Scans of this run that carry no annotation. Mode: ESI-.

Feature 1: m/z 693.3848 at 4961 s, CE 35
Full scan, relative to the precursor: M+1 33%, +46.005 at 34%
+++ [>50%]	225.153; 461.237
++ [10-50%]	249.228; 443.190; 675.348
+ [<10%]	207.168; 253.093

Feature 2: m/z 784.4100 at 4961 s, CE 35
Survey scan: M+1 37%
+++ [>50%]	236.226; 748.390
++ [10-50%]	249.276; 454.272; 516.378
+ [<10%]	253.189; 508.450; 697.284; 749.332

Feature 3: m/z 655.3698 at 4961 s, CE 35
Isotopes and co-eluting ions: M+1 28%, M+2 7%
+++ [>50%]	423.337
++ [10-50%]	405.288
+ [<10%]	187.160; 249.243

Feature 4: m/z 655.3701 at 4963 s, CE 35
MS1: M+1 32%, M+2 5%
+++ [>50%]	423.295
++ [10-50%]	405.267
+ [<10%]	187.115; 249.214

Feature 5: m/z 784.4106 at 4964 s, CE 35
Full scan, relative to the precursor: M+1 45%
+++ [>50%]	748.436
++ [10-50%]	236.255; 249.243; 454.148; 508.294; 516.238; 697.175; 766.383
+ [<10%]	253.248; 471.973; 498.215; 552.344; 704.691; 740.356; 749.426; 750.360

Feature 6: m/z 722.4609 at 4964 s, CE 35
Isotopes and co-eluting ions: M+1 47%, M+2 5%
+++ [>50%]	662.374
++ [10-50%]	676.490
+ [<10%]	704.470

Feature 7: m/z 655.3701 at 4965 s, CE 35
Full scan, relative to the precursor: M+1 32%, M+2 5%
+++ [>50%]	423.225
++ [10-50%]	405.232; 424.308
+ [<10%]	187.171; 249.279; 406.227; 638.236

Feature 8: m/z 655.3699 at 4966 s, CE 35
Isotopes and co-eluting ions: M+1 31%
+++ [>50%]	423.227; 424.200
++ [10-50%]	405.197; 406.210
+ [<10%]	187.149; 249.095

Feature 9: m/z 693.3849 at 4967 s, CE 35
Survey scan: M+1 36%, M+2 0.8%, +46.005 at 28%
+++ [>50%]	225.117; 443.266; 461.213; 462.359
++ [10-50%]	207.204; 226.085; 249.205; 444.286
+ [<10%]	208.169; 250.242; 253.185; 676.214

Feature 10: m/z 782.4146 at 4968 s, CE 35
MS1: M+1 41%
+++ [>50%]	236.195; 748.477
++ [10-50%]	249.246; 516.283; 695.440; 736.055; 738.701
+ [<10%]	270.240; 432.878; 452.311; 460.351; 472.313; 498.262; 506.122; 550.510; 683.308; 692.530; 719.078; 723.860; 730.700; 759.284; 764.720

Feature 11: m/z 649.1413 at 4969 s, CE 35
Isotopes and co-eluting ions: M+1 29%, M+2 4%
+++ [>50%]	605.195

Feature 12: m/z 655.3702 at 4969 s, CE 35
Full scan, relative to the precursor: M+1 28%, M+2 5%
+++ [>50%]	423.221
++ [10-50%]	249.066; 405.184; 406.277; 424.282
+ [<10%]	187.104

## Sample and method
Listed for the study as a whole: Petroselinum crispum, blank sample
MS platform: LTQ-FT (Thermo Fisher Scientific)
Sample: organism: Petroselinum crispum; tissue: shoot; treatment: greenhouse grown, 34S labeled; cultivar: Paramount
Title: LC-MS analysis of parsley
